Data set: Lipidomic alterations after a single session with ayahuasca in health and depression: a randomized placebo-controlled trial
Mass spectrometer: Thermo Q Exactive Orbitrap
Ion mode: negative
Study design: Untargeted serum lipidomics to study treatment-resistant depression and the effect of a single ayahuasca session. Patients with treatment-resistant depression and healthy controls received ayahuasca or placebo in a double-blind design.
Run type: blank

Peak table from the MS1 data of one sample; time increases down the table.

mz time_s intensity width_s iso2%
348.9026 10 9.6e5 7 16
133.0142 11 7.7e5 9 -
270.9256 11 7.0e5 12 -
147.0299 12 5.3e5 17 -
123.9020 16 6.5e5 36 -
520.8438 20 5.1e5 18 -
424.8562 22 5.6e5 20 52
346.8786 22 1.9e6 21 -
235.9535 27 2.9e6 22 -
313.9310 27 6.7e6 18 -
391.9083 28 2.5e6 15 17
315.9273 28 7.4e5 20 -
373.8976 28 5.4e5 15 -
295.9203 28 5.0e5 17 -
469.8854 31 6.9e5 14 -
434.8612 31 5.3e5 29 -
355.9779 36 6.0e5 16 -
380.0326 37 7.8e5 18 -
468.2817 38 1.3e6 12 5
196.9961 44 9.0e6 3 -
171.9810 44 1.2e6 4 -
373.1868 44 9.9e5 5 -
195.0034 44 4.6e5 3 -
279.9179 45 6.1e8 5 9
195.9997 45 4.0e6 3 -
146.9598 45 3.6e6 5 -
605.9012 45 1.7e6 3 -
283.9094 45 1.1e6 5 -
677.9587 45 1.0e6 3 -
260.8731 45 6.7e5 5 -
389.9107 45 6.5e5 4 -
248.9994 45 6.1e5 3 -
216.9093 45 5.9e5 3 -
647.9482 45 5.0e5 3 -
361.9209 45 4.9e5 3 -
281.8974 45 4.7e5 5 -
663.9424 45 4.7e5 3 -
582.8249 46 3.0e7 4 18
139.0070 46 1.2e7 4 4
200.9451 46 2.9e6 5 -
